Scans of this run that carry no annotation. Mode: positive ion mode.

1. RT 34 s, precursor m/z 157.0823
| m/z | rel. int. |
|---|---|
| 91.0268 | 8 |
| 97.0274 | 8 |
| 99.0406 | 7 |
| 106.9903 | 10 |
| 111.0434 | 9 |
| 122.0247 | 8 |
| 125.0003 | 13 |
| 133.9728 | 8 |
| 140.0731 | 10 |
| 157.0839 | 100 |

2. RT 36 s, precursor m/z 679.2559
| m/z | rel. int. |
|---|---|
| 160.9895 | 3 |
| 173.1366 | 4 |
| 337.1076 | 60 |
| 338.1103 | 5 |
| 365.0703 | 7 |
| 365.1371 | 100 |
| 366.1395 | 22 |
| 366.1916 | 4 |
| 367.1365 | 4 |
| 534.0859 | 3 |

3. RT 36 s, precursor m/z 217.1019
| m/z | rel. int. |
|---|---|
| 99.0384 | 3 |
| 102.9690 | 3 |
| 105.0339 | 6 |
| 121.0640 | 4 |
| 125.0626 | 4 |
| 172.0669 | 3 |
| 179.0012 | 4 |
| 195.0534 | 6 |
| 197.0102 | 11 |
| 217.1046 | 100 |

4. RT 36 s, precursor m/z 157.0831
| m/z | rel. int. |
|---|---|
| 86.0527 | 6 |
| 106.9919 | 11 |
| 112.0732 | 22 |
| 113.0581 | 10 |
| 113.8927 | 7 |
| 114.9638 | 14 |
| 139.0750 | 10 |
| 145.0193 | 7 |
| 146.0344 | 12 |
| 157.0825 | 100 |

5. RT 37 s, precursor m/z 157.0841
| m/z | rel. int. |
|---|---|
| 92.9479 | 7 |
| 95.0873 | 8 |
| 99.0437 | 12 |
| 106.9895 | 27 |
| 112.0818 | 11 |
| 113.0559 | 7 |
| 130.9800 | 6 |
| 134.9865 | 6 |
| 135.9671 | 6 |
| 157.0813 | 100 |

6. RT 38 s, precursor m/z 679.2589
| m/z | rel. int. |
|---|---|
| 261.0250 | 4 |
| 315.9666 | 4 |
| 337.1063 | 66 |
| 338.1045 | 15 |
| 365.1329 | 100 |
| 366.0969 | 4 |
| 366.1404 | 22 |
| 393.9538 | 4 |
| 618.2101 | 4 |
| 654.5209 | 4 |

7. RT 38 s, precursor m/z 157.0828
| m/z | rel. int. |
|---|---|
| 75.0290 | 9 |
| 97.0275 | 16 |
| 99.0464 | 14 |
| 112.0734 | 13 |
| 125.0011 | 15 |
| 133.0254 | 10 |
| 133.0529 | 11 |
| 140.0704 | 9 |
| 155.0197 | 8 |
| 157.0817 | 100 |

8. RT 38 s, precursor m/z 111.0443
| m/z | rel. int. |
|---|---|
| 96.0093 | 29 |
| 96.9982 | 10 |
| 99.0171 | 13 |
| 99.9364 | 7 |
| 106.0177 | 11 |
| 111.0422 | 100 |

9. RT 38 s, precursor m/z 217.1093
| m/z | rel. int. |
|---|---|
| 105.0345 | 100 |
| 144.0640 | 23 |
| 145.0352 | 27 |
| 147.9944 | 23 |
| 164.9900 | 23 |
| 195.0486 | 42 |
| 197.0139 | 85 |
| 211.0251 | 24 |
| 212.0223 | 23 |
| 215.0257 | 25 |

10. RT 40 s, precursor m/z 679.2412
| m/z | rel. int. |
|---|---|
| 157.1947 | 3 |
| 213.0507 | 3 |
| 301.9755 | 3 |
| 334.0348 | 3 |
| 337.0531 | 3 |
| 337.1029 | 45 |
| 338.1075 | 11 |
| 365.1349 | 100 |
| 366.1379 | 24 |
| 385.1273 | 3 |

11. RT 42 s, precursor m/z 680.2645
| m/z | rel. int. |
|---|---|
| 337.1048 | 37 |
| 338.1052 | 13 |
| 365.1349 | 100 |
| 366.1361 | 21 |
| 367.1479 | 3 |
| 529.3542 | 2 |
| 568.7216 | 3 |

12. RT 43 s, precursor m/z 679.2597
| m/z | rel. int. |
|---|---|
| 195.0257 | 3 |
| 244.0636 | 3 |
| 337.1059 | 47 |
| 338.1155 | 9 |
| 365.1367 | 100 |
| 366.1435 | 25 |
| 367.1390 | 4 |
| 491.5623 | 3 |
| 520.9088 | 3 |
| 590.6782 | 3 |

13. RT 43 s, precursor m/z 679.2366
| m/z | rel. int. |
|---|---|
| 151.0332 | 2 |
| 337.0508 | 4 |
| 337.1038 | 47 |
| 338.1033 | 11 |
| 365.0505 | 3 |
| 365.1368 | 100 |
| 366.1373 | 15 |
| 367.1432 | 5 |
| 369.1104 | 2 |
| 633.1971 | 3 |

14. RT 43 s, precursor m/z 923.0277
| m/z | rel. int. |
|---|---|
| 247.9308 | 23 |
| 321.9276 | 16 |
| 339.9376 | 11 |
| 342.9192 | 12 |
| 543.9667 | 14 |
| 565.9561 | 27 |
| 657.9786 | 13 |
| 677.9722 | 52 |
| 678.9846 | 18 |
| 789.9865 | 100 |

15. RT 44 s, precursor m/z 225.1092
| m/z | rel. int. |
|---|---|
| 148.0760 | 30 |
| 150.9843 | 21 |
| 165.0573 | 100 |
| 178.0980 | 29 |
| 197.0420 | 22 |
| 206.8455 | 27 |
| 209.0787 | 32 |
| 211.0560 | 25 |
| 215.1658 | 45 |
| 217.0633 | 24 |

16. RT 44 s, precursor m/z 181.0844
| m/z | rel. int. |
|---|---|
| 119.0312 | 11 |
| 139.0406 | 9 |
| 141.9581 | 20 |
| 152.0695 | 11 |
| 159.9665 | 35 |
| 163.0816 | 15 |
| 165.0525 | 10 |
| 177.9763 | 11 |
| 179.0670 | 9 |
| 181.0830 | 100 |

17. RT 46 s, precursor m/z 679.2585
| m/z | rel. int. |
|---|---|
| 337.0506 | 3 |
| 337.1033 | 44 |
| 338.1076 | 14 |
| 365.1367 | 100 |
| 366.1403 | 33 |
| 369.1268 | 5 |
| 422.8980 | 2 |
| 480.1696 | 3 |
| 550.5496 | 3 |
| 555.9921 | 3 |

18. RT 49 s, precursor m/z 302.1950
| m/z | rel. int. |
|---|---|
| 84.0807 | 7 |
| 102.0900 | 26 |
| 123.1235 | 8 |
| 166.0399 | 5 |
| 176.0681 | 6 |
| 185.0889 | 6 |
| 208.0999 | 6 |
| 258.9438 | 6 |
| 271.1711 | 7 |
| 302.1930 | 100 |

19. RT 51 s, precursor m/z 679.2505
| m/z | rel. int. |
|---|---|
| 337.1032 | 42 |
| 338.0703 | 3 |
| 338.1071 | 8 |
| 365.1348 | 100 |
| 366.1378 | 19 |
| 367.1311 | 2 |
| 451.5291 | 2 |
| 525.9225 | 2 |

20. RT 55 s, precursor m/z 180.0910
| m/z | rel. int. |
|---|---|
| 109.0431 | 11 |
| 118.0434 | 10 |
| 127.0086 | 10 |
| 127.8633 | 10 |
| 151.0388 | 9 |
| 155.0410 | 10 |
| 159.0306 | 9 |
| 171.0849 | 100 |
| 172.0438 | 10 |
| 180.0918 | 64 |

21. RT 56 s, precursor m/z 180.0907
| m/z | rel. int. |
|---|---|
| 108.0839 | 3 |
| 118.0480 | 13 |
| 125.0952 | 9 |
| 127.0451 | 5 |
| 143.1054 | 9 |
| 144.0641 | 8 |
| 147.0180 | 4 |
| 155.0378 | 4 |
| 171.0859 | 100 |
| 180.0889 | 73 |

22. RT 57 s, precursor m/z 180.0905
| m/z | rel. int. |
|---|---|
| 97.0975 | 5 |
| 118.0479 | 8 |
| 119.0249 | 4 |
| 119.0425 | 4 |
| 125.0953 | 8 |
| 143.1092 | 6 |
| 144.0633 | 9 |
| 162.0800 | 6 |
| 171.0862 | 72 |
| 180.0898 | 100 |

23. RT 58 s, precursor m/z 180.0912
| m/z | rel. int. |
|---|---|
| 108.9933 | 3 |
| 109.0435 | 4 |
| 118.0456 | 3 |
| 143.1066 | 6 |
| 144.0608 | 4 |
| 162.0839 | 3 |
| 165.0463 | 4 |
| 171.0446 | 5 |
| 171.0856 | 85 |
| 180.0903 | 100 |

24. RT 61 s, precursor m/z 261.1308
| m/z | rel. int. |
|---|---|
| 105.0512 | 5 |
| 125.0296 | 6 |
| 125.0608 | 7 |
| 143.1078 | 15 |
| 171.0869 | 27 |
| 180.0930 | 58 |
| 183.0877 | 5 |
| 217.0717 | 10 |
| 245.0681 | 8 |
| 261.1292 | 100 |

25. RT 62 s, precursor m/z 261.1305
| m/z | rel. int. |
|---|---|
| 105.0340 | 3 |
| 135.0434 | 3 |
| 143.1089 | 13 |
| 153.9709 | 3 |
| 171.0826 | 5 |
| 180.0872 | 3 |
| 201.9986 | 4 |
| 214.0685 | 4 |
| 233.0272 | 3 |
| 261.1302 | 100 |

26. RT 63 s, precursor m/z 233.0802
| m/z | rel. int. |
|---|---|
| 81.0343 | 7 |
| 105.0332 | 8 |
| 117.0311 | 10 |
| 140.0756 | 6 |
| 146.0859 | 6 |
| 170.0796 | 7 |
| 177.9902 | 7 |
| 197.0132 | 8 |
| 198.0433 | 6 |
| 233.0763 | 100 |

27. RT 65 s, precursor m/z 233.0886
| m/z | rel. int. |
|---|---|
| 105.0350 | 90 |
| 178.9885 | 56 |
| 188.0857 | 62 |
| 196.1347 | 75 |
| 199.0683 | 54 |
| 209.0647 | 100 |
| 209.8169 | 65 |
| 210.1113 | 54 |
| 218.0414 | 60 |
| 223.0415 | 62 |

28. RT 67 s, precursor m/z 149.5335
| m/z | rel. int. |
|---|---|
| 104.0049 | 6 |
| 105.0339 | 100 |
| 106.0356 | 10 |
| 122.0183 | 4 |
| 131.9022 | 3 |
| 131.9982 | 6 |
| 136.0540 | 5 |
| 146.0343 | 10 |
| 147.0361 | 5 |

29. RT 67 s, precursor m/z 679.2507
| m/z | rel. int. |
|---|---|
| 141.1123 | 4 |
| 302.8884 | 3 |
| 337.1021 | 47 |
| 338.1100 | 17 |
| 339.2556 | 3 |
| 364.2733 | 3 |
| 365.1352 | 100 |
| 366.1428 | 22 |
| 367.1419 | 3 |
| 459.1301 | 3 |

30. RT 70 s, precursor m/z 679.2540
| m/z | rel. int. |
|---|---|
| 333.0835 | 3 |
| 337.1056 | 66 |
| 338.1073 | 19 |
| 338.9160 | 4 |
| 350.9659 | 5 |
| 365.0550 | 3 |
| 365.1361 | 100 |
| 366.1370 | 26 |
| 367.1387 | 3 |
| 581.1595 | 3 |

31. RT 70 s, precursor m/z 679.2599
| m/z | rel. int. |
|---|---|
| 337.0384 | 4 |
| 337.1028 | 78 |
| 338.1103 | 24 |
| 365.1350 | 100 |
| 366.1396 | 24 |
| 457.0531 | 4 |
| 520.0609 | 3 |
| 558.9212 | 4 |
| 567.3386 | 4 |
| 604.1080 | 4 |

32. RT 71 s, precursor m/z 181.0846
| m/z | rel. int. |
|---|---|
| 119.0479 | 4 |
| 123.0487 | 5 |
| 129.9801 | 4 |
| 130.0069 | 3 |
| 130.0885 | 3 |
| 131.9723 | 3 |
| 137.0421 | 4 |
| 137.0591 | 6 |
| 165.0568 | 17 |
| 181.0829 | 100 |

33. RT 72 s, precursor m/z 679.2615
| m/z | rel. int. |
|---|---|
| 183.0093 | 3 |
| 238.9166 | 3 |
| 245.0615 | 2 |
| 337.1057 | 63 |
| 338.1110 | 10 |
| 365.0748 | 3 |
| 365.1353 | 100 |
| 366.1412 | 21 |
| 432.3969 | 3 |
| 559.1841 | 2 |

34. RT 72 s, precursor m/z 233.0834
| m/z | rel. int. |
|---|---|
| 98.9755 | 37 |
| 105.0237 | 100 |
| 126.9355 | 43 |
| 171.0174 | 60 |
| 177.9875 | 35 |
| 179.0011 | 35 |
| 183.0169 | 37 |
| 187.0713 | 55 |
| 215.0054 | 40 |
| 218.0739 | 50 |

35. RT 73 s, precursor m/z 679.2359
| m/z | rel. int. |
|---|---|
| 318.9783 | 2 |
| 337.1050 | 47 |
| 338.1081 | 8 |
| 365.0608 | 3 |
| 365.1362 | 100 |
| 366.1375 | 26 |
| 367.1362 | 2 |
| 518.1135 | 2 |

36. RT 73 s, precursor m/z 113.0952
| m/z | rel. int. |
|---|---|
| 95.0494 | 45 |
| 113.0970 | 100 |

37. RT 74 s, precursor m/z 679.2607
| m/z | rel. int. |
|---|---|
| 198.1598 | 3 |
| 313.0054 | 2 |
| 337.1031 | 50 |
| 338.1060 | 13 |
| 365.1353 | 100 |
| 366.1412 | 29 |
| 366.8842 | 3 |
| 438.0011 | 2 |
| 506.9873 | 2 |
| 642.4840 | 2 |

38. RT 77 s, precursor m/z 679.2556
| m/z | rel. int. |
|---|---|
| 337.1025 | 47 |
| 338.1093 | 15 |
| 339.1017 | 4 |
| 362.8287 | 3 |
| 365.1365 | 100 |
| 366.1386 | 13 |
| 366.1611 | 9 |
| 367.1529 | 4 |
| 476.0145 | 3 |
| 622.1241 | 4 |

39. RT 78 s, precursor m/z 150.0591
| m/z | rel. int. |
|---|---|
| 78.0413 | 9 |
| 84.9611 | 8 |
| 105.0333 | 100 |
| 106.0400 | 6 |
| 106.8709 | 5 |
| 108.9856 | 8 |
| 146.0299 | 9 |
| 150.0614 | 73 |

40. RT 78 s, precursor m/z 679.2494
| m/z | rel. int. |
|---|---|
| 337.1049 | 36 |
| 338.1092 | 14 |
| 365.1346 | 100 |
| 366.1391 | 22 |
| 367.1414 | 4 |

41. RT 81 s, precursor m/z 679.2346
| m/z | rel. int. |
|---|---|
| 123.0078 | 2 |
| 337.0509 | 3 |
| 337.1027 | 66 |
| 338.1104 | 16 |
| 365.1356 | 100 |
| 366.0745 | 4 |
| 366.1381 | 31 |
| 367.1402 | 3 |
| 398.9941 | 2 |
| 485.1096 | 2 |

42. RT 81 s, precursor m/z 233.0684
| m/z | rel. int. |
|---|---|
| 105.0318 | 100 |
| 113.9619 | 24 |
| 180.0067 | 26 |
| 197.0127 | 30 |
| 197.0779 | 27 |
| 208.9733 | 29 |
| 214.0642 | 26 |
| 215.0187 | 88 |
| 215.0494 | 28 |
| 219.0249 | 24 |

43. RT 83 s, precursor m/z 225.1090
| m/z | rel. int. |
|---|---|
| 106.0380 | 5 |
| 119.9489 | 5 |
| 121.1025 | 6 |
| 139.1310 | 6 |
| 150.9824 | 5 |
| 179.0227 | 7 |
| 180.0694 | 6 |
| 195.0549 | 7 |
| 222.0310 | 7 |
| 225.1084 | 100 |

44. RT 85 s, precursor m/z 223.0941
| m/z | rel. int. |
|---|---|
| 99.0283 | 8 |
| 121.1034 | 11 |
| 142.0767 | 8 |
| 147.0472 | 7 |
| 156.0211 | 7 |
| 159.9668 | 7 |
| 162.1174 | 7 |
| 176.1531 | 9 |
| 204.0523 | 7 |
| 223.0944 | 100 |

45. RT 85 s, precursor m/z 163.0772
| m/z | rel. int. |
|---|---|
| 90.9602 | 7 |
| 97.9694 | 8 |
| 105.0314 | 43 |
| 106.0406 | 7 |
| 107.0736 | 8 |
| 111.0394 | 9 |
| 131.0576 | 8 |
| 140.0471 | 10 |
| 145.0835 | 7 |
| 163.0765 | 100 |

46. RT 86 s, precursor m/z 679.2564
| m/z | rel. int. |
|---|---|
| 337.0325 | 3 |
| 337.1037 | 53 |
| 338.1099 | 11 |
| 339.1219 | 4 |
| 365.0348 | 4 |
| 365.1355 | 100 |
| 366.0836 | 3 |
| 366.1369 | 39 |
| 508.2892 | 3 |
| 560.4033 | 3 |

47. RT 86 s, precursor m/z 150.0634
| m/z | rel. int. |
|---|---|
| 77.0362 | 19 |
| 88.0169 | 16 |
| 95.0469 | 19 |
| 105.0320 | 66 |
| 121.0251 | 10 |
| 132.0038 | 31 |
| 135.0520 | 13 |
| 138.0294 | 12 |
| 141.9458 | 13 |
| 150.0649 | 100 |

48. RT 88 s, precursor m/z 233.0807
| m/z | rel. int. |
|---|---|
| 105.0327 | 15 |
| 154.0927 | 5 |
| 168.9284 | 5 |
| 185.0624 | 7 |
| 211.9456 | 7 |
| 215.0262 | 16 |
| 215.1112 | 5 |
| 216.0264 | 7 |
| 222.0035 | 5 |
| 233.0803 | 100 |

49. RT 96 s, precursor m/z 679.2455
| m/z | rel. int. |
|---|---|
| 337.1043 | 56 |
| 338.1078 | 10 |
| 339.1028 | 3 |
| 365.1348 | 100 |
| 366.1385 | 21 |
| 367.1346 | 4 |
| 495.1181 | 2 |
| 496.0399 | 2 |

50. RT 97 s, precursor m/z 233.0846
| m/z | rel. int. |
|---|---|
| 93.0182 | 65 |
| 93.0705 | 44 |
| 105.0337 | 100 |
| 119.0477 | 60 |
| 151.1103 | 39 |
| 197.0115 | 42 |
| 209.0608 | 47 |
| 213.0395 | 54 |
| 215.0256 | 65 |
| 218.0812 | 49 |

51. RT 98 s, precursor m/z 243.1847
| m/z | rel. int. |
|---|---|
| 102.0914 | 15 |
| 105.0312 | 10 |
| 116.0941 | 8 |
| 123.1163 | 7 |
| 143.0950 | 9 |
| 165.0332 | 10 |
| 167.1084 | 8 |
| 200.0946 | 11 |
| 210.0779 | 8 |
| 243.1840 | 100 |

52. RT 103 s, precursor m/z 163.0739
| m/z | rel. int. |
|---|---|
| 105.0329 | 59 |
| 106.0382 | 6 |
| 117.0575 | 6 |
| 118.9611 | 10 |
| 139.0338 | 16 |
| 139.9828 | 8 |
| 140.9806 | 11 |
| 148.0401 | 12 |
| 151.0322 | 7 |
| 163.0746 | 100 |

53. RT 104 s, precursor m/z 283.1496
| m/z | rel. int. |
|---|---|
| 87.0418 | 10 |
| 89.0590 | 11 |
| 178.9493 | 8 |
| 185.1597 | 8 |
| 196.0980 | 11 |
| 205.0790 | 8 |
| 235.8897 | 9 |
| 243.9987 | 10 |
| 267.9374 | 11 |
| 283.1512 | 100 |

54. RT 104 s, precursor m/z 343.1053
| m/z | rel. int. |
|---|---|
| 105.0327 | 29 |
| 106.0350 | 6 |
| 144.1044 | 7 |
| 153.0724 | 4 |
| 163.0739 | 100 |
| 164.0714 | 7 |
| 181.0488 | 17 |
| 199.0875 | 4 |
| 325.0995 | 4 |
| 341.1650 | 5 |

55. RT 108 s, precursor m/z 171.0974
| m/z | rel. int. |
|---|---|
| 93.0378 | 7 |
| 109.9778 | 11 |
| 141.0587 | 10 |
| 142.0429 | 8 |
| 143.0707 | 7 |
| 145.0129 | 8 |
| 148.9741 | 7 |
| 159.0761 | 13 |
| 168.0623 | 8 |
| 171.0981 | 100 |

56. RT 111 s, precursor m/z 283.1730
| m/z | rel. int. |
|---|---|
| 89.0609 | 66 |
| 116.0728 | 42 |
| 133.0830 | 100 |
| 137.0578 | 50 |
| 165.1287 | 42 |
| 209.0136 | 57 |
| 233.0484 | 45 |
| 265.1952 | 46 |
| 281.0640 | 58 |
| 281.1373 | 84 |

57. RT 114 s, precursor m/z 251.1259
| m/z | rel. int. |
|---|---|
| 105.0330 | 10 |
| 116.1077 | 8 |
| 169.1224 | 9 |
| 184.0705 | 8 |
| 191.0668 | 10 |
| 193.0359 | 12 |
| 227.0385 | 11 |
| 229.0645 | 11 |
| 229.0904 | 8 |
| 251.1257 | 100 |

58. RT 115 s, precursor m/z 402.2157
| m/z | rel. int. |
|---|---|
| 102.0898 | 11 |
| 105.0426 | 8 |
| 145.0487 | 18 |
| 202.1052 | 100 |
| 203.1111 | 15 |
| 207.1062 | 9 |
| 247.0944 | 14 |
| 291.0418 | 9 |
| 291.1014 | 16 |
| 402.2134 | 100 |

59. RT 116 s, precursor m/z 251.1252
| m/z | rel. int. |
|---|---|
| 83.0839 | 2 |
| 156.0450 | 2 |
| 168.0791 | 2 |
| 187.0635 | 3 |
| 191.0894 | 3 |
| 206.1174 | 2 |
| 215.0130 | 2 |
| 220.0575 | 3 |
| 222.7626 | 4 |
| 251.1233 | 100 |

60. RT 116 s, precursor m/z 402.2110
| m/z | rel. int. |
|---|---|
| 86.0968 | 8 |
| 145.0506 | 25 |
| 174.8719 | 8 |
| 184.0754 | 16 |
| 200.0479 | 8 |
| 202.1069 | 48 |
| 203.1149 | 17 |
| 228.1182 | 8 |
| 296.1651 | 8 |
| 402.2132 | 100 |

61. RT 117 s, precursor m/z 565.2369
| m/z | rel. int. |
|---|---|
| 251.1250 | 100 |
| 252.1288 | 20 |
| 253.1337 | 5 |
| 254.1346 | 5 |
| 255.1217 | 8 |
| 337.1071 | 11 |
| 338.1092 | 9 |
| 365.1361 | 33 |
| 367.1472 | 4 |
| 370.1035 | 5 |

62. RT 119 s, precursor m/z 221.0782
| m/z | rel. int. |
|---|---|
| 86.0614 | 6 |
| 123.1185 | 9 |
| 136.1079 | 5 |
| 191.9692 | 5 |
| 195.0515 | 7 |
| 208.0401 | 6 |
| 209.0590 | 5 |
| 212.0893 | 5 |
| 215.0257 | 9 |
| 221.0769 | 100 |

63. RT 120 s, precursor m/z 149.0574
| m/z | rel. int. |
|---|---|
| 87.0419 | 2 |
| 95.0467 | 1 |
| 105.0334 | 28 |
| 112.0847 | 2 |
| 116.0321 | 3 |
| 123.0830 | 4 |
| 132.0025 | 3 |
| 134.1020 | 2 |
| 144.9925 | 2 |
| 149.0597 | 100 |

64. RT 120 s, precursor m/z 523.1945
| m/z | rel. int. |
|---|---|
| 136.0685 | 10 |
| 197.0607 | 9 |
| 209.0786 | 30 |
| 227.1361 | 9 |
| 254.0409 | 11 |
| 289.0887 | 10 |
| 336.2025 | 10 |
| 337.1028 | 100 |
| 338.1086 | 49 |
| 408.1274 | 10 |

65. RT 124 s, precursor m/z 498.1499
| m/z | rel. int. |
|---|---|
| 153.0533 | 27 |
| 185.0788 | 100 |
| 209.0789 | 22 |
| 227.0915 | 39 |
| 251.1264 | 14 |
| 317.0931 | 24 |
| 318.1240 | 15 |
| 385.0828 | 14 |
| 416.1195 | 16 |
| 498.1503 | 65 |

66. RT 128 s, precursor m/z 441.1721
| m/z | rel. int. |
|---|---|
| 136.0383 | 8 |
| 139.0394 | 9 |
| 164.0666 | 9 |
| 187.0879 | 10 |
| 197.0126 | 14 |
| 227.0082 | 8 |
| 233.0764 | 8 |
| 234.0488 | 8 |
| 241.1378 | 9 |
| 441.1714 | 100 |

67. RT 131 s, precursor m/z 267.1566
| m/z | rel. int. |
|---|---|
| 129.0703 | 13 |
| 148.9965 | 9 |
| 174.1022 | 10 |
| 205.1200 | 9 |
| 227.0882 | 12 |
| 233.1502 | 13 |
| 245.0495 | 11 |
| 249.0752 | 9 |
| 251.1742 | 9 |
| 267.1541 | 100 |

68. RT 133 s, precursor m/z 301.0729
| m/z | rel. int. |
|---|---|
| 114.0747 | 11 |
| 123.0437 | 10 |
| 152.0341 | 10 |
| 164.0383 | 14 |
| 227.0944 | 11 |
| 261.0795 | 11 |
| 283.0604 | 13 |
| 285.1342 | 11 |
| 299.1365 | 14 |
| 301.0764 | 100 |

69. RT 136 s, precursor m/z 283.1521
| m/z | rel. int. |
|---|---|
| 143.0917 | 5 |
| 149.0974 | 5 |
| 169.0981 | 4 |
| 201.1554 | 5 |
| 210.0352 | 4 |
| 228.1498 | 4 |
| 264.0820 | 4 |
| 265.1390 | 14 |
| 281.1364 | 14 |
| 283.1512 | 100 |

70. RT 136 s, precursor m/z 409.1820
| m/z | rel. int. |
|---|---|
| 106.0290 | 13 |
| 124.0394 | 29 |
| 127.0374 | 19 |
| 239.1286 | 10 |
| 250.0743 | 20 |
| 278.1608 | 10 |
| 292.0697 | 11 |
| 391.1910 | 10 |
| 407.1850 | 16 |
| 409.1841 | 100 |

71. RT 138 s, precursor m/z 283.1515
| m/z | rel. int. |
|---|---|
| 140.0838 | 3 |
| 202.1049 | 4 |
| 240.1532 | 5 |
| 249.0255 | 4 |
| 265.1398 | 15 |
| 266.1409 | 4 |
| 268.0677 | 3 |
| 268.1356 | 4 |
| 281.1335 | 6 |
| 283.1512 | 100 |

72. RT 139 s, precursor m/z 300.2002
| m/z | rel. int. |
|---|---|
| 123.1147 | 8 |
| 143.0935 | 20 |
| 193.1401 | 23 |
| 202.1040 | 17 |
| 216.1214 | 21 |
| 227.1388 | 11 |
| 250.1561 | 16 |
| 272.1626 | 9 |
| 290.1146 | 9 |
| 300.1992 | 100 |

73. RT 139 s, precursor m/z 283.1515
| m/z | rel. int. |
|---|---|
| 110.0432 | 2 |
| 170.8087 | 2 |
| 251.1282 | 2 |
| 252.1243 | 3 |
| 259.0791 | 2 |
| 265.1374 | 7 |
| 266.1470 | 4 |
| 279.0768 | 2 |
| 281.1370 | 17 |
| 283.1505 | 100 |

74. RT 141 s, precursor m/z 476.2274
| m/z | rel. int. |
|---|---|
| 177.0542 | 21 |
| 184.0990 | 6 |
| 221.0802 | 100 |
| 222.0835 | 12 |
| 233.0725 | 6 |
| 337.1052 | 27 |
| 374.3122 | 7 |
| 417.1550 | 31 |
| 418.1547 | 10 |
| 476.2291 | 65 |

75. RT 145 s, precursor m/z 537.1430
| m/z | rel. int. |
|---|---|
| 187.0064 | 14 |
| 205.0175 | 48 |
| 223.0274 | 70 |
| 241.0396 | 100 |
| 259.0479 | 11 |
| 337.1046 | 13 |
| 371.0800 | 79 |
| 372.0800 | 11 |
| 389.0911 | 76 |
| 390.0960 | 19 |

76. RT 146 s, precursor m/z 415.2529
| m/z | rel. int. |
|---|---|
| 89.0599 | 65 |
| 123.1157 | 23 |
| 133.0853 | 90 |
| 177.1116 | 35 |
| 202.1057 | 100 |
| 216.1236 | 43 |
| 221.1349 | 25 |
| 241.0387 | 31 |
| 413.1856 | 18 |
| 415.2500 | 92 |

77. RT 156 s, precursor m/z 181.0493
| m/z | rel. int. |
|---|---|
| 85.0235 | 6 |
| 108.0202 | 6 |
| 113.9650 | 6 |
| 128.0593 | 8 |
| 136.0761 | 7 |
| 150.0656 | 8 |
| 159.0485 | 11 |
| 166.0677 | 9 |
| 168.0290 | 11 |
| 181.0475 | 100 |

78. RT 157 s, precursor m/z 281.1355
| m/z | rel. int. |
|---|---|
| 83.0855 | 5 |
| 133.1544 | 4 |
| 139.0349 | 8 |
| 143.1055 | 4 |
| 149.0702 | 4 |
| 165.0877 | 7 |
| 175.1099 | 5 |
| 177.0906 | 4 |
| 251.1262 | 8 |
| 281.1344 | 100 |

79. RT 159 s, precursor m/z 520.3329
| m/z | rel. int. |
|---|---|
| 137.0571 | 23 |
| 165.0533 | 49 |
| 185.0876 | 26 |
| 263.1287 | 25 |
| 265.1472 | 23 |
| 268.0780 | 29 |
| 279.1216 | 26 |
| 337.1044 | 38 |
| 503.3097 | 100 |
| 520.3372 | 94 |

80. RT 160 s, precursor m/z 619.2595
| m/z | rel. int. |
|---|---|
| 163.0423 | 18 |
| 211.1026 | 14 |
| 305.1362 | 14 |
| 307.1479 | 33 |
| 311.1452 | 23 |
| 337.1066 | 40 |
| 365.1351 | 21 |
| 379.1247 | 13 |
| 402.1640 | 15 |
| 619.2519 | 100 |

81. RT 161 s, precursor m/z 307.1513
| m/z | rel. int. |
|---|---|
| 85.0286 | 8 |
| 87.0346 | 8 |
| 93.0873 | 8 |
| 120.0888 | 10 |
| 258.0641 | 8 |
| 258.0946 | 9 |
| 289.0593 | 9 |
| 289.1444 | 12 |
| 305.1339 | 17 |
| 307.1482 | 100 |

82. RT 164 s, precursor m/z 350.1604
| m/z | rel. int. |
|---|---|
| 181.0516 | 23 |
| 181.0840 | 17 |
| 182.1181 | 49 |
| 256.0998 | 18 |
| 286.1074 | 26 |
| 300.1219 | 27 |
| 318.1363 | 100 |
| 319.1388 | 49 |
| 333.1619 | 16 |
| 350.1556 | 21 |

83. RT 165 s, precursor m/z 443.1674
| m/z | rel. int. |
|---|---|
| 97.0670 | 13 |
| 151.0350 | 15 |
| 165.0835 | 13 |
| 167.0677 | 18 |
| 223.0670 | 16 |
| 245.0811 | 15 |
| 301.1535 | 13 |
| 441.1594 | 19 |
| 441.2487 | 17 |
| 443.1614 | 100 |

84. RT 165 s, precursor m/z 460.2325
| m/z | rel. int. |
|---|---|
| 149.0578 | 9 |
| 161.0587 | 8 |
| 174.1298 | 8 |
| 229.0726 | 9 |
| 233.0780 | 30 |
| 256.0500 | 8 |
| 383.1445 | 10 |
| 401.1576 | 100 |
| 402.1651 | 23 |
| 460.2297 | 64 |

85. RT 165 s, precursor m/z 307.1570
| m/z | rel. int. |
|---|---|
| 136.0771 | 43 |
| 138.0907 | 63 |
| 164.0693 | 100 |
| 181.0505 | 35 |
| 182.0825 | 29 |
| 197.0108 | 31 |
| 249.1140 | 52 |
| 274.1473 | 31 |
| 289.1378 | 44 |
| 305.1331 | 36 |

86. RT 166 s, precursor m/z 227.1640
| m/z | rel. int. |
|---|---|
| 99.0439 | 33 |
| 109.0997 | 50 |
| 123.0803 | 56 |
| 127.0757 | 34 |
| 127.1118 | 85 |
| 151.1114 | 74 |
| 167.1429 | 23 |
| 191.1449 | 33 |
| 209.1533 | 100 |
| 227.1615 | 68 |

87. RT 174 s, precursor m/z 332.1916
| m/z | rel. int. |
|---|---|
| 105.0326 | 12 |
| 107.0481 | 19 |
| 123.0442 | 50 |
| 124.0518 | 9 |
| 149.0599 | 100 |
| 150.0624 | 19 |
| 206.1183 | 22 |
| 209.1173 | 8 |
| 222.1152 | 9 |
| 250.1713 | 13 |

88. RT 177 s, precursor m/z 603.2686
| m/z | rel. int. |
|---|---|
| 209.0469 | 5 |
| 227.0592 | 18 |
| 245.0698 | 30 |
| 263.0803 | 35 |
| 264.0811 | 2 |
| 281.0928 | 2 |
| 415.1644 | 100 |
| 416.1671 | 12 |
| 433.1690 | 3 |

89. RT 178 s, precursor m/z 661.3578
| m/z | rel. int. |
|---|---|
| 147.0438 | 13 |
| 181.0491 | 9 |
| 206.1192 | 24 |
| 222.1128 | 12 |
| 277.1896 | 21 |
| 278.1959 | 6 |
| 293.1857 | 22 |
| 515.3286 | 13 |
| 658.3650 | 7 |
| 661.3577 | 100 |

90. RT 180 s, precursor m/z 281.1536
| m/z | rel. int. |
|---|---|
| 107.0489 | 100 |
| 108.0504 | 17 |
| 133.0654 | 68 |
| 135.0789 | 11 |
| 147.0812 | 45 |
| 161.0956 | 24 |
| 185.0464 | 14 |
| 187.1128 | 42 |
| 268.0973 | 72 |
| 281.1512 | 52 |

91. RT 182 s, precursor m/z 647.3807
| m/z | rel. int. |
|---|---|
| 149.0614 | 5 |
| 206.1180 | 24 |
| 307.1587 | 8 |
| 335.1799 | 3 |
| 337.1046 | 100 |
| 338.1153 | 6 |
| 407.0570 | 3 |
| 645.2187 | 3 |
| 645.2789 | 4 |
| 647.3806 | 41 |

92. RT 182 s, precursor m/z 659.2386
| m/z | rel. int. |
|---|---|
| 151.0374 | 9 |
| 152.0421 | 10 |
| 177.0558 | 12 |
| 181.0488 | 100 |
| 199.0596 | 13 |
| 204.1041 | 14 |
| 337.1000 | 10 |
| 341.1872 | 13 |
| 656.2959 | 9 |
| 657.3271 | 27 |

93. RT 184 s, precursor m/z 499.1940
| m/z | rel. int. |
|---|---|
| 107.0521 | 8 |
| 209.1289 | 4 |
| 221.0494 | 3 |
| 235.1726 | 3 |
| 313.1016 | 3 |
| 496.1913 | 4 |
| 496.2561 | 3 |
| 497.1764 | 4 |
| 497.2729 | 5 |
| 499.1966 | 100 |

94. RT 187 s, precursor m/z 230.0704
| m/z | rel. int. |
|---|---|
| 105.0329 | 60 |
| 149.0588 | 20 |
| 150.0649 | 11 |
| 160.9912 | 7 |
| 179.0036 | 15 |
| 197.0117 | 21 |
| 207.0527 | 5 |
| 215.0219 | 32 |
| 225.0637 | 7 |
| 230.0701 | 100 |

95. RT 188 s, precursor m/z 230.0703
| m/z | rel. int. |
|---|---|
| 105.0332 | 65 |
| 106.0360 | 6 |
| 149.0594 | 15 |
| 150.0623 | 12 |
| 160.9922 | 8 |
| 179.0009 | 13 |
| 181.0376 | 6 |
| 197.0127 | 18 |
| 215.0238 | 29 |
| 230.0703 | 100 |

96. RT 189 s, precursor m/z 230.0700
| m/z | rel. int. |
|---|---|
| 105.0334 | 49 |
| 145.0127 | 7 |
| 149.0596 | 14 |
| 150.0615 | 32 |
| 163.0257 | 14 |
| 179.0022 | 16 |
| 197.0120 | 25 |
| 215.0217 | 32 |
| 225.0614 | 8 |
| 230.0700 | 100 |

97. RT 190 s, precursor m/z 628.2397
| m/z | rel. int. |
|---|---|
| 151.0737 | 22 |
| 181.0487 | 100 |
| 268.0802 | 31 |
| 287.1268 | 56 |
| 331.1534 | 58 |
| 337.1030 | 26 |
| 343.1015 | 26 |
| 421.1540 | 24 |
| 598.2243 | 83 |
| 628.2386 | 91 |

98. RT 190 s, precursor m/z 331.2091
| m/z | rel. int. |
|---|---|
| 105.0318 | 6 |
| 149.0590 | 93 |
| 150.0578 | 6 |
| 180.0563 | 5 |
| 213.1030 | 6 |
| 255.1129 | 5 |
| 301.1142 | 12 |
| 329.1417 | 11 |
| 329.1907 | 8 |
| 331.2072 | 100 |

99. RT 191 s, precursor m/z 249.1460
| m/z | rel. int. |
|---|---|
| 85.0640 | 9 |
| 155.0932 | 9 |
| 160.9951 | 9 |
| 162.0314 | 10 |
| 188.0697 | 9 |
| 197.0695 | 10 |
| 212.0997 | 14 |
| 215.0206 | 9 |
| 241.0522 | 10 |
| 249.1486 | 100 |

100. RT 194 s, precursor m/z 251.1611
| m/z | rel. int. |
|---|---|
| 97.0294 | 7 |
| 99.0021 | 7 |
| 107.0505 | 8 |
| 109.0997 | 7 |
| 137.0597 | 7 |
| 151.0409 | 7 |
| 200.0935 | 7 |
| 205.1629 | 8 |
| 238.1124 | 8 |
| 251.1609 | 100 |

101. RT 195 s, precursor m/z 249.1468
| m/z | rel. int. |
|---|---|
| 123.0844 | 5 |
| 141.0654 | 6 |
| 151.0737 | 5 |
| 159.0148 | 5 |
| 195.0482 | 6 |
| 215.0291 | 5 |
| 221.0719 | 6 |
| 244.0790 | 5 |
| 247.1348 | 5 |
| 249.1459 | 100 |

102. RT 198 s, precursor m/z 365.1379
| m/z | rel. int. |
|---|---|
| 203.0573 | 4 |
| 209.0692 | 3 |
| 215.0266 | 3 |
| 221.0662 | 3 |
| 243.1025 | 3 |
| 319.1222 | 3 |
| 339.7420 | 2 |
| 363.1804 | 5 |
| 363.2121 | 4 |
| 365.1352 | 100 |

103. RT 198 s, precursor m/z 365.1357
| m/z | rel. int. |
|---|---|
| 107.0893 | 2 |
| 160.0765 | 3 |
| 181.0883 | 2 |
| 207.0955 | 2 |
| 251.1253 | 3 |
| 349.1978 | 3 |
| 363.1241 | 3 |
| 363.1748 | 4 |
| 363.2121 | 2 |
| 365.1365 | 100 |

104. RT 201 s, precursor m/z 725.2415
| m/z | rel. int. |
|---|---|
| 108.0582 | 4 |
| 181.0466 | 7 |
| 329.1099 | 4 |
| 337.0953 | 4 |
| 407.2024 | 4 |
| 409.2190 | 4 |
| 483.1990 | 4 |
| 722.3699 | 5 |
| 722.7388 | 4 |
| 725.2414 | 100 |

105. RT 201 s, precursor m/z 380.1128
| m/z | rel. int. |
|---|---|
| 123.0406 | 100 |
| 127.0748 | 98 |
| 151.0727 | 78 |
| 161.0640 | 76 |
| 193.1105 | 84 |
| 261.1094 | 94 |
| 265.1106 | 82 |
| 287.1214 | 86 |
| 323.1901 | 73 |
| 363.1778 | 92 |

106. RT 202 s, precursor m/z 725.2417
| m/z | rel. int. |
|---|---|
| 182.0527 | 22 |
| 235.9996 | 13 |
| 337.1102 | 31 |
| 367.1439 | 18 |
| 409.1637 | 14 |
| 527.2097 | 18 |
| 604.1810 | 14 |
| 722.3870 | 25 |
| 723.3861 | 15 |
| 725.2424 | 100 |

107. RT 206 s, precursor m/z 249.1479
| m/z | rel. int. |
|---|---|
| 93.0738 | 5 |
| 95.0506 | 4 |
| 105.0329 | 5 |
| 116.0649 | 4 |
| 163.0735 | 5 |
| 167.0635 | 6 |
| 212.0677 | 4 |
| 217.0692 | 5 |
| 247.1668 | 5 |
| 249.1463 | 100 |

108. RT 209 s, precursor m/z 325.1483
| m/z | rel. int. |
|---|---|
| 99.0472 | 14 |
| 193.1228 | 13 |
| 215.0997 | 15 |
| 225.8012 | 13 |
| 249.1456 | 21 |
| 254.1804 | 13 |
| 287.1736 | 14 |
| 307.1955 | 20 |
| 323.1820 | 100 |
| 325.1488 | 43 |

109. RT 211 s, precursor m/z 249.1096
| m/z | rel. int. |
|---|---|
| 93.0693 | 3 |
| 163.0506 | 3 |
| 177.0466 | 3 |
| 194.0778 | 3 |
| 201.0894 | 3 |
| 202.0047 | 3 |
| 209.0113 | 3 |
| 236.1217 | 3 |
| 242.1233 | 3 |
| 249.1081 | 100 |

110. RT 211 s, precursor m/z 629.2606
| m/z | rel. int. |
|---|---|
| 107.0472 | 30 |
| 133.0660 | 10 |
| 151.0380 | 100 |
| 169.0489 | 22 |
| 281.1474 | 11 |
| 295.0877 | 18 |
| 313.0912 | 49 |
| 339.1487 | 11 |
| 626.3430 | 10 |
| 629.2573 | 15 |

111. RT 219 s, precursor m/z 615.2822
| m/z | rel. int. |
|---|---|
| 121.0639 | 19 |
| 139.0763 | 100 |
| 157.0871 | 22 |
| 176.0860 | 17 |
| 297.1514 | 18 |
| 299.1178 | 17 |
| 301.1283 | 43 |
| 303.1595 | 18 |
| 333.1639 | 17 |
| 338.1144 | 17 |

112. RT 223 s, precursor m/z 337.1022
| m/z | rel. int. |
|---|---|
| 161.0608 | 1 |
| 167.0729 | 1 |
| 197.0146 | 1 |
| 205.1056 | 1 |
| 221.0936 | 1 |
| 235.0932 | 1 |
| 283.2133 | 1 |
| 335.1210 | 1 |
| 335.1819 | 14 |
| 337.1044 | 100 |

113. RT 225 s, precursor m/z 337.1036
| m/z | rel. int. |
|---|---|
| 123.0798 | 1 |
| 167.1073 | 1 |
| 175.0208 | 1 |
| 215.1378 | 1 |
| 277.1776 | 1 |
| 310.7331 | 1 |
| 335.1082 | 1 |
| 335.1828 | 17 |
| 335.2256 | 3 |
| 337.1050 | 100 |

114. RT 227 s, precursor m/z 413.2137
| m/z | rel. int. |
|---|---|
| 139.0482 | 13 |
| 141.0902 | 8 |
| 153.0539 | 9 |
| 191.0750 | 10 |
| 229.1334 | 11 |
| 239.0867 | 9 |
| 297.1709 | 9 |
| 341.0865 | 9 |
| 411.1687 | 11 |
| 413.2131 | 100 |

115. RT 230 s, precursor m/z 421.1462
| m/z | rel. int. |
|---|---|
| 99.0406 | 3 |
| 186.0822 | 3 |
| 237.8714 | 3 |
| 365.1601 | 2 |
| 403.2298 | 2 |
| 418.2276 | 3 |
| 419.1344 | 3 |
| 419.2032 | 5 |
| 419.2460 | 18 |
| 421.1463 | 100 |

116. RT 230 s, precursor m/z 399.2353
| m/z | rel. int. |
|---|---|
| 99.0451 | 15 |
| 149.0582 | 28 |
| 191.1385 | 13 |
| 275.2160 | 11 |
| 361.2801 | 13 |
| 363.2168 | 14 |
| 382.1545 | 13 |
| 397.2242 | 13 |
| 397.3367 | 11 |
| 399.2293 | 100 |

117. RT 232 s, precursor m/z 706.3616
| m/z | rel. int. |
|---|---|
| 207.1020 | 15 |
| 326.1661 | 31 |
| 337.1041 | 21 |
| 365.1323 | 42 |
| 366.1415 | 15 |
| 391.2065 | 21 |
| 458.2072 | 100 |
| 459.2066 | 33 |
| 593.3237 | 16 |
| 706.3569 | 98 |

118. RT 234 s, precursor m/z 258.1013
| m/z | rel. int. |
|---|---|
| 77.0391 | 12 |
| 105.0323 | 29 |
| 152.0627 | 9 |
| 163.0748 | 32 |
| 164.0802 | 35 |
| 186.0134 | 11 |
| 215.0254 | 20 |
| 218.1080 | 9 |
| 224.0699 | 9 |
| 258.1008 | 100 |

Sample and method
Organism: Homo sapiens
Mass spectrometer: maXis
Study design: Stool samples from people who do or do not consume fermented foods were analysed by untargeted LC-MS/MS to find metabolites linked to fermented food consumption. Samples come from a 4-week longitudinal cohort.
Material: feces
Project: Danone fermentation study
